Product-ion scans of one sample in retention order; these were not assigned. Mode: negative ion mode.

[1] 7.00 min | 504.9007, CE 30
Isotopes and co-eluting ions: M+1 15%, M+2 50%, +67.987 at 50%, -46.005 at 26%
m/z	221.235	221.220	96.972	77.050	66.946	364.991	124.034	398.705	72.092
relative abundance	10000	3118	1965	1963	1885	1844	1829	1787	1638

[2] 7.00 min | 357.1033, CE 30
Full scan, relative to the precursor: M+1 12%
m/z	112.985	68.995	99.925	115.920
relative abundance	10000	2365	431	262

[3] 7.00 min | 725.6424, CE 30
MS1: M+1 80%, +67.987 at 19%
m/z	238.899	56.999	302.844	247.020	251.812	64.052	98.991
relative abundance	10000	9688	9326	8760	8667	8052	7803

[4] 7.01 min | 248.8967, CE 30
m/z	248.973	248.943	248.949	248.997	249.004
relative abundance	10000	69	55	54	52

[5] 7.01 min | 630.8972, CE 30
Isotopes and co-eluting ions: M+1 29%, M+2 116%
m/z	115.920	100.933	158.975	283.860	538.160	74.941	140.181
relative abundance	10000	7363	4243	3098	2634	2457	2362

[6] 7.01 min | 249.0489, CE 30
m/z	248.973	248.949	249.004	248.942	249.045
relative abundance	10000	62	62	61	57

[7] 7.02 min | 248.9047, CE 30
m/z	248.973	248.943	249.004	248.950
relative abundance	10000	68	63	57

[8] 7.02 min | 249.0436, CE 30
m/z	248.973	249.004	248.949	248.997
relative abundance	10000	77	56	53

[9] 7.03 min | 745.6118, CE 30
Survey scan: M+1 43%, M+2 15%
m/z	235.802	414.241	426.055	110.861	458.881	68.924	118.096	275.345	54.925	287.016
relative abundance	10000	9834	9526	8501	8462	8354	8330	8223	7695	7368

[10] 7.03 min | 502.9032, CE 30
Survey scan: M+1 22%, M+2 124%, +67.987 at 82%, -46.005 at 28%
m/z	221.237	221.253	422.059	337.789	80.973	346.985	315.112	258.243	137.047	136.836
relative abundance	10000	5581	2502	2111	2072	1959	1948	1929	1846	1765

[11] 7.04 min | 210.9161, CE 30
m/z	116.929	210.916	112.984	178.858	115.920
relative abundance	10000	7544	702	279	268

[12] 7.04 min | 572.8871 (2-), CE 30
m/z	220.902	112.984	220.887	301.528	516.334	220.915	450.471	82.537	277.238	303.471	93.645	222.667	184.778	124.330	197.272	147.850
relative abundance	10000	9985	3369	3110	2012	1953	1854	1702	1658	1571	1514	1504	1501	1498	1471	1458

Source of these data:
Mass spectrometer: Thermo Q Exactive HF-X Orbitrap
Sample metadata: run type: pooled QC; method: reversed phase C30, polarity switching; chromatography: Reversed phase; Thermo Accucore C30 (150 x 2.1 mm, 2.6 µm); sample source: Plasma VLDL Fraction; sec fraction: QC Pool
Dataset: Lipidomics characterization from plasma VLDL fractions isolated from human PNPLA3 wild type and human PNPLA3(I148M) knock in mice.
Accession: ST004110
